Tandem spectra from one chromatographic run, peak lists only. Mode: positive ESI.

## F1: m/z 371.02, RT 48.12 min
++++ (60-100%): 328.909
++ (5-25%): 353.092,311.020,283.179,195.051,177.112,133.067
+ (0-5%): 294.938,268.970,221.221

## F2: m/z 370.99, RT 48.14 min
++++ (60-100%): 328.915
+++ (25-60%): 194.945
++ (5-25%): 353.050,311.026,295.020
+ (0-5%): 286.977,268.929,237.030,202.999,161.017,116.899

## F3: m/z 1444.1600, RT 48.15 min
++++ (60-100%): 1420.931,1415.050
+++ (25-60%): 1407.107,1402.399,1384.370,1383.034,1376.678,1351.267,1345.658,1283.561
++ (5-25%): 1422.469,1411.789,1399.545,1326.509

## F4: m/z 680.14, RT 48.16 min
++++ (60-100%): 669.845,663.341
+++ (25-60%): 662.111,661.238,623.228
++ (5-25%): 678.630,670.579,632.943,627.048,624.412,621.477,619.355,606.845,567.170

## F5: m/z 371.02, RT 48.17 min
++++ (60-100%): 328.980
+++ (25-60%): 352.971,310.969,194.955
++ (5-25%): 295.029,268.946,235.068
+ (0-5%): 314.142,286.999,252.846,237.066,203.115,160.962,116.982

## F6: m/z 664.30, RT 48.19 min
++++ (60-100%): 608.329
+++ (25-60%): 552.345
++ (5-25%): 607.290,551.431
+ (0-5%): 626.941,496.317

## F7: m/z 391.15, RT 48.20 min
++++ (60-100%): 148.932
+++ (25-60%): 278.967,166.899
++ (5-25%): 371.973,112.996

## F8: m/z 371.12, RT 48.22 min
++++ (60-100%): 329.018,177.104,133.076
+++ (25-60%): 327.178,311.048,194.991
++ (5-25%): 353.189,335.168,283.141,269.829,265.237,239.265,221.194,175.138

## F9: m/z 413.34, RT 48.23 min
++++ (60-100%): 301.125
++ (5-25%): 395.121,302.161,218.008,216.951,189.002,170.991
+ (0-5%): 394.059,371.037,218.952

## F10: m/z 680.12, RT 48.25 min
++++ (60-100%): 669.895,663.363
+++ (25-60%): 662.186,661.107,626.843
++ (5-25%): 648.186,623.237,619.097,617.986,616.505,606.496,567.183,485.240,413.391

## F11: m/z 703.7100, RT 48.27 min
++++ (60-100%): 568.885
+++ (25-60%): 686.479,685.460,355.829,265.029,221.036
++ (5-25%): 672.837,650.844,560.123,385.202,377.709,341.299,309.085,242.957

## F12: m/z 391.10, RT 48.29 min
++++ (60-100%): 148.930
+++ (25-60%): 279.077
++ (5-25%): 371.951,260.740,166.975,112.951
+ (0-5%): 259.810

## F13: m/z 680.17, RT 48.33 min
++++ (60-100%): 663.424
++ (5-25%): 670.515,669.725,662.807,661.809,661.023,627.073,626.469,486.913
+ (0-5%): 644.680,623.093,606.752,564.475,441.098

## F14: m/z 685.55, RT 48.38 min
++++ (60-100%): 428.990
+++ (25-60%): 430.037,340.997
++ (5-25%): 630.912,628.958,431.132,356.029,355.046,343.033,341.986,267.003
+ (0-5%): 667.037,629.970,325.060

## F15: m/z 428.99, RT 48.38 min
++++ (60-100%): 341.031
++ (5-25%): 358.684,342.025
+ (0-5%): 359.764

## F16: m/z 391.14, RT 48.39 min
++++ (60-100%): 148.963
+++ (25-60%): 278.978,166.924
++ (5-25%): 372.006,113.039

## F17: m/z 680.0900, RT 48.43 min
++++ (60-100%): 669.761,663.439,661.239
+++ (25-60%): 670.388,662.242,623.155
++ (5-25%): 652.509,644.455,627.001,608.173,567.376,492.997,476.400,352.737

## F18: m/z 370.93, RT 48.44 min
++++ (60-100%): 328.954
+++ (25-60%): 310.941,195.016
++ (5-25%): 352.949,294.996,268.825
+ (0-5%): 324.307,314.238,286.980,252.816,237.038,234.992,203.111,116.943

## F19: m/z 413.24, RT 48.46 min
++++ (60-100%): 301.131
+++ (25-60%): 217.009
++ (5-25%): 395.181,302.121,218.006,188.960,170.890
+ (0-5%): 394.039,371.019,219.059

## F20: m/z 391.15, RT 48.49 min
++++ (60-100%): 148.942
+++ (25-60%): 279.016,166.977
++ (5-25%): 371.999,113.052

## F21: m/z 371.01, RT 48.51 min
++++ (60-100%): 177.056,133.051
+++ (25-60%): 353.119,329.082,327.263,220.991
++ (5-25%): 352.350,311.051,286.924,283.246,269.032,265.122,240.220,195.114

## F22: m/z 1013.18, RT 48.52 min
++++ (60-100%): 995.292,994.158
+++ (25-60%): 1003.136,996.540,992.910,986.357,968.445,966.072,958.101,956.614,955.453,818.948
++ (5-25%): 880.048,709.981

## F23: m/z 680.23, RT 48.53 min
++++ (60-100%): 663.344
++ (5-25%): 670.026,662.649,626.870
+ (0-5%): 661.574,660.968,644.555,623.283,486.880

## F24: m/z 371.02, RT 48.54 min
++++ (60-100%): 328.948
+++ (25-60%): 353.002,310.973,194.955
++ (5-25%): 294.923,269.004,235.007
+ (0-5%): 354.067,330.014,314.203,252.796,237.031,202.963,116.987

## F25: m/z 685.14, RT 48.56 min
++++ (60-100%): 428.960
+++ (25-60%): 429.999,341.009
++ (5-25%): 630.960,629.882,431.032,355.042,342.017,267.038
+ (0-5%): 666.758,628.921,445.023,358.724,356.130

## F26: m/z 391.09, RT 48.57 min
++++ (60-100%): 148.943
+++ (25-60%): 278.967,166.965
++ (5-25%): 371.930,113.027

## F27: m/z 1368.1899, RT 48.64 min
++++ (60-100%): 1345.058
+++ (25-60%): 1339.780,1337.266,1299.890
++ (5-25%): 1350.554,1348.577,1338.275,1323.743,1320.159,1313.801,1309.483,1308.631,1294.013,1236.288

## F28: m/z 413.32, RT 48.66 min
++++ (60-100%): 301.121
+++ (25-60%): 216.974
++ (5-25%): 395.117,394.024,302.237,218.034,188.922,171.046
+ (0-5%): 371.120,353.090,218.971

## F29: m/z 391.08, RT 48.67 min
++++ (60-100%): 148.957
+++ (25-60%): 278.967,166.924
++ (5-25%): 371.956,112.953
+ (0-5%): 259.737

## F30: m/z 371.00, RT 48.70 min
++++ (60-100%): 328.995
+++ (25-60%): 194.925
++ (5-25%): 353.041,311.027,295.030,268.942
+ (0-5%): 252.913,237.001,116.969

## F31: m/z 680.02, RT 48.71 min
++++ (60-100%): 663.423
+++ (25-60%): 669.746
++ (5-25%): 670.351,662.554,661.357,648.095,626.916,623.037,608.395,567.173,520.342,476.308,291.103
+ (0-5%): 604.822

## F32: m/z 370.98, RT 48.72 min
++++ (60-100%): 328.991
+++ (25-60%): 353.002,310.995,194.952
++ (5-25%): 294.959,268.867
+ (0-5%): 324.359,314.222,287.019,252.854,237.098,235.028,203.124,116.949

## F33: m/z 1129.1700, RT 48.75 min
++++ (60-100%): 1114.033,1110.953,1097.621,1094.218,1082.921,1073.575,992.625
+++ (25-60%): 1109.844,1078.990,1068.533,1034.929,1024.021,861.747,355.154

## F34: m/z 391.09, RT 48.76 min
++++ (60-100%): 148.921
+++ (25-60%): 278.990,166.922
++ (5-25%): 371.966,113.010

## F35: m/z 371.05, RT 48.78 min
++++ (60-100%): 329.015
++ (5-25%): 353.017,311.048,194.930,177.089,133.046
+ (0-5%): 327.144,295.076,286.884,283.087,264.950,237.108,221.156

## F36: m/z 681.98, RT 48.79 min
++++ (60-100%): 664.342,663.344
+++ (25-60%): 626.912
++ (5-25%): 644.765,486.909
+ (0-5%): 627.973

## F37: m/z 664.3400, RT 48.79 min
++++ (60-100%): 607.312
+++ (25-60%): 608.301,551.289
++ (5-25%): 552.291
+ (0-5%): 495.281

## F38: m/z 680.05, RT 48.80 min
++++ (60-100%): 669.903
+++ (25-60%): 663.382,662.361,661.351
++ (5-25%): 660.421,634.030,627.036,623.257,619.305,607.897,520.292,432.241,413.253,273.773

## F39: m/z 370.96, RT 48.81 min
++++ (60-100%): 328.927
+++ (25-60%): 194.993
++ (5-25%): 352.968,310.991,295.061,268.848
+ (0-5%): 362.337,324.326,314.128,252.899,237.124,234.983,203.026,116.913

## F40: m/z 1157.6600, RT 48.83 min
++++ (60-100%): 1139.523,1138.273,1129.759,1127.935
+++ (25-60%): 1148.132,1141.811,1118.097,1112.535,1101.196,1095.365,1082.252,1076.576,1068.786,1061.719

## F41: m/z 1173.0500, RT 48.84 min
++++ (60-100%): 1156.501,1154.677,1152.583,1126.864,1036.094
+++ (25-60%): 1153.479,1137.390,1116.456,1111.312,1096.638,1093.088,1091.112,1063.090,595.226

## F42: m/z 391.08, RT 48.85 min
++++ (60-100%): 148.954
+++ (25-60%): 278.974,166.956
++ (5-25%): 371.987,113.032
+ (0-5%): 259.740

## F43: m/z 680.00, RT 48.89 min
++++ (60-100%): 669.890
+++ (25-60%): 663.319,661.248
++ (5-25%): 670.814,662.347,660.493,652.434,648.058,627.024,623.248,608.315,542.963,432.122,221.201

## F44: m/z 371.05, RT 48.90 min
++++ (60-100%): 328.925
+++ (25-60%): 352.997,310.948,194.978
++ (5-25%): 294.965,268.961,235.009
+ (0-5%): 362.206,314.107,253.001,237.101,203.095,160.999,116.866

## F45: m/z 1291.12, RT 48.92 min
++++ (60-100%): 1242.448,1230.274,1185.002
+++ (25-60%): 1274.856,1272.038,1271.286,1263.285,1260.383,1258.447,1249.606,1231.271,1229.132,1217.135,1200.229

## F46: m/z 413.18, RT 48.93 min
++++ (60-100%): 301.129
+++ (25-60%): 216.962
++ (5-25%): 395.189,394.092,302.089,218.047,188.995,171.000
+ (0-5%): 371.080,218.973

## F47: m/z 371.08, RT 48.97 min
++++ (60-100%): 133.031
+++ (25-60%): 329.102,327.136,283.278,177.112
++ (5-25%): 353.169,352.353,315.357,311.088,265.049,220.988,213.961,195.010,175.008

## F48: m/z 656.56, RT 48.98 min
++++ (60-100%): 584.886
+++ (25-60%): 291.254
++ (5-25%): 647.772,639.371,638.194,625.996,603.720,396.875,352.778,330.667,308.822,265.216,229.744,221.104

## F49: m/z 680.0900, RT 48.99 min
++++ (60-100%): 663.294
+++ (25-60%): 669.811
++ (5-25%): 670.526,661.241,644.552,626.985,623.262,606.771
+ (0-5%): 660.547,619.240,607.457,566.726,520.294,221.089

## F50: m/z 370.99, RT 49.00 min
++++ (60-100%): 328.995
+++ (25-60%): 311.038,194.954
++ (5-25%): 352.990,295.033,269.018
+ (0-5%): 362.107,324.329,314.152,252.800,237.086,234.962,203.101,116.894

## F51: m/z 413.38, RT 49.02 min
++++ (60-100%): 301.124
+++ (25-60%): 216.969
++ (5-25%): 395.190,302.192,218.004,189.037,170.858
+ (0-5%): 404.396,394.133,371.027,353.001,311.068,219.078

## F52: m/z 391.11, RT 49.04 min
++++ (60-100%): 148.973
+++ (25-60%): 279.004,166.888
++ (5-25%): 371.953,260.733,112.972

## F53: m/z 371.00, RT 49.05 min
++++ (60-100%): 329.038,283.137,177.074,133.071
+++ (25-60%): 353.186,327.252
++ (5-25%): 335.263,315.071,310.817,265.068,223.064,221.141,208.073,195.146

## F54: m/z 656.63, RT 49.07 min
++++ (60-100%): 584.724
+++ (25-60%): 625.872,604.026,585.367,330.709,291.188,221.111
++ (5-25%): 647.950,639.275,638.475,439.375,396.760,353.273,265.134

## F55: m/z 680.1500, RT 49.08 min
++++ (60-100%): 669.954,663.482
+++ (25-60%): 661.397,626.893
++ (5-25%): 671.089,662.874,662.226,660.613,647.981,623.231,622.387,567.365,486.849,326.215

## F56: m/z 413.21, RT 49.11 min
++++ (60-100%): 301.077
+++ (25-60%): 216.990
++ (5-25%): 395.084,302.164,218.039,188.998,170.915
+ (0-5%): 394.083,371.011,219.025

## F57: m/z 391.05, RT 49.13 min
++++ (60-100%): 148.955
+++ (25-60%): 279.024,166.994
++ (5-25%): 372.003,260.897,260.191,113.050

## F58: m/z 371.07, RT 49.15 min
++++ (60-100%): 328.952
+++ (25-60%): 176.962,133.039
++ (5-25%): 353.015,327.157,311.046,283.163,264.980,221.031,203.180,194.990
+ (0-5%): 350.812,275.144

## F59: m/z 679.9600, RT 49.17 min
++++ (60-100%): 669.741
+++ (25-60%): 662.582,661.415
++ (5-25%): 670.818,663.549,660.328,626.973,623.243,616.545,607.819,607.062,388.265,361.184,291.198

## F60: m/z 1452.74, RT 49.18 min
++++ (60-100%): 1430.290,1336.325
+++ (25-60%): 1434.115,1429.213,1420.765,1407.835,1401.791,1391.446,1382.327,1373.833,1370.319,1358.604,1278.751,1005.476

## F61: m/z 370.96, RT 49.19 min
++++ (60-100%): 328.958
+++ (25-60%): 310.984,194.963
++ (5-25%): 353.011,295.025,268.930
+ (0-5%): 362.119,324.293,314.263,286.868,252.891,234.930,203.092,116.963

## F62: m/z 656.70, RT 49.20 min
++++ (60-100%): 584.931
+++ (25-60%): 625.894,603.977,352.846,291.311
++ (5-25%): 647.669,638.485,396.935,383.338,361.212,335.142,317.346,308.893,221.095

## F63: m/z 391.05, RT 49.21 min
++++ (60-100%): 148.919
+++ (25-60%): 279.002,166.915
++ (5-25%): 371.992,260.706,112.994

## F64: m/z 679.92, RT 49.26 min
++++ (60-100%): 669.932
+++ (25-60%): 662.647,661.620,660.798
++ (5-25%): 663.557,648.081,625.506,619.344,608.163,606.662,567.124,418.797,353.145,273.834

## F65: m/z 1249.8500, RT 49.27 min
++++ (60-100%): 1230.702,1227.327,1225.397,1223.065,1217.147,1215.565,1202.601
+++ (25-60%): 1232.772,1228.173,1214.055,1211.310,1206.265,1194.423,1053.849

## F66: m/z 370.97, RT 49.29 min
++++ (60-100%): 328.947
+++ (25-60%): 310.905,195.025
++ (5-25%): 353.014,294.929,268.944
+ (0-5%): 362.223,329.968,324.313,286.917,252.869,234.950,202.994,116.965

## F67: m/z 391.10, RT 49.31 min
++++ (60-100%): 148.933
+++ (25-60%): 279.014
++ (5-25%): 371.964,166.936,113.001
+ (0-5%): 259.924

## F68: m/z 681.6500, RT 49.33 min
++++ (60-100%): 663.340
+++ (25-60%): 664.340
++ (5-25%): 626.935
+ (0-5%): 644.703,627.959,486.848

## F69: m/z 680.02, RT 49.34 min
++++ (60-100%): 669.864
+++ (25-60%): 663.500,662.625,661.482,623.166,607.186
++ (5-25%): 670.553,648.106,626.883,624.086,567.151,503.282,396.869,291.182

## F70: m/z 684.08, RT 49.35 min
++++ (60-100%): 429.021
+++ (25-60%): 628.855,341.010
++ (5-25%): 666.374,665.163,646.694,644.745,629.831,626.953,488.864,355.040,267.001
+ (0-5%): 430.085,325.022

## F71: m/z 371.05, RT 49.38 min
++++ (60-100%): 328.941
+++ (25-60%): 310.987,194.945
++ (5-25%): 353.010,294.963,268.880
+ (0-5%): 362.266,330.068,314.183,252.748,237.095,235.022,203.075,116.929

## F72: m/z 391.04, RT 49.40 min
++++ (60-100%): 148.942
+++ (25-60%): 279.001,166.918
++ (5-25%): 372.073,260.760,113.011
+ (0-5%): 259.839

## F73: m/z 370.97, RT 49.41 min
++++ (60-100%): 329.008
++ (5-25%): 353.027,311.009,294.953,194.938
+ (0-5%): 268.917,237.098,177.104,132.992,116.961

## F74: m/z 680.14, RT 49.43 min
++++ (60-100%): 663.346
++ (5-25%): 669.947,662.130,661.097,626.878
+ (0-5%): 644.767,623.204,606.779,486.804

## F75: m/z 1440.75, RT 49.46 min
++++ (60-100%): 1412.003,1396.896,1385.951,1379.496
+++ (25-60%): 1413.302,1408.665,1406.614,1403.408,1402.111,1400.956,1395.484,1383.964,1359.023,1341.685

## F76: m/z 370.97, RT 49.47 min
++++ (60-100%): 328.959
+++ (25-60%): 352.978,310.962,194.985
++ (5-25%): 295.042,268.847
+ (0-5%): 354.046,330.063,325.234,324.377,314.185,252.880,235.044,116.987

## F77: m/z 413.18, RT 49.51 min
++++ (60-100%): 301.119
+++ (25-60%): 216.925
++ (5-25%): 395.107,302.166,217.957,189.018,171.002
+ (0-5%): 394.069,371.076,351.910,219.083

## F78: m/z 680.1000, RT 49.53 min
++++ (60-100%): 663.410
+++ (25-60%): 669.971,662.713,626.894
++ (5-25%): 671.026,661.318,660.667,644.505,623.032,606.875,567.056,486.968,413.276,374.902

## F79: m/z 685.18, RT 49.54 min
++++ (60-100%): 428.976
+++ (25-60%): 429.983,340.998
++ (5-25%): 630.958,629.905,628.886,431.081,356.027,355.047,342.000,267.044
+ (0-5%): 666.416,358.675,343.050

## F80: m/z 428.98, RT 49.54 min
++++ (60-100%): 340.973
++ (5-25%): 341.981
+ (0-5%): 359.683

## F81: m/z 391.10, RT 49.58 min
++++ (60-100%): 148.955
+++ (25-60%): 278.998,166.996
++ (5-25%): 372.010,113.024

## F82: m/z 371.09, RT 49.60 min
++++ (60-100%): 329.061,177.037,133.104
+++ (25-60%): 327.175,221.075
++ (5-25%): 353.003,352.113,328.365,326.030,311.131,309.126,283.255,265.173,194.946

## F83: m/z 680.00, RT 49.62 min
++++ (60-100%): 669.906
+++ (25-60%): 663.420,661.492
++ (5-25%): 662.526,660.865,626.979,623.181,619.490,618.325,608.056,606.802,567.016,352.759,291.219

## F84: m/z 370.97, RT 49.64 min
++++ (60-100%): 329.036
+++ (25-60%): 195.033
++ (5-25%): 353.052,311.053,295.014
+ (0-5%): 286.991,268.889,236.934,116.945

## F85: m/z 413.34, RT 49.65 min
++++ (60-100%): 301.100
+++ (25-60%): 217.937,216.968
++ (5-25%): 395.148,393.967,302.207,189.014,170.930
+ (0-5%): 371.107,369.946,353.093,219.021

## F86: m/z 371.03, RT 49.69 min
++++ (60-100%): 328.966
++ (5-25%): 353.028,310.978,294.959,268.956,195.045
+ (0-5%): 237.051,177.087,133.083,116.965

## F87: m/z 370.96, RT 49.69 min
++++ (60-100%): 328.956
+++ (25-60%): 352.994,310.990,194.991
++ (5-25%): 324.317,294.973,268.905
+ (0-5%): 353.974,329.950,286.918,252.810,237.082,203.053,116.898

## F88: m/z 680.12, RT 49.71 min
++++ (60-100%): 669.752,663.294
+++ (25-60%): 626.890
++ (5-25%): 670.483,661.964,660.976,648.018,644.479,633.023,623.163,606.925,567.217,502.222,486.922

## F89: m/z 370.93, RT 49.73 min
++++ (60-100%): 329.041
+++ (25-60%): 195.039
++ (5-25%): 352.977,311.027,295.018,268.947
+ (0-5%): 287.026,252.768,237.084,203.153,160.896,116.966

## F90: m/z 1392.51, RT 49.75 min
++++ (60-100%): 1367.873,1365.438,1364.215,1333.233,1319.595
+++ (25-60%): 1373.673,1368.677,1355.439,1350.117,1343.259,1316.572,1312.445,1289.846,1284.594

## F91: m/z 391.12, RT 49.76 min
++++ (60-100%): 148.946
+++ (25-60%): 279.005,166.996
++ (5-25%): 371.995,113.032

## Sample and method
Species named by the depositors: Uncultured marine microbial community
Acquired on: LTQ
Run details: method: positive ionization, LTQ; extract: intact polar lipids; setting: water column depth 140 m; material: marine particulate organic matter
Title: Intact Polar Lipids from Marine Particulate Org Surface
MassIVE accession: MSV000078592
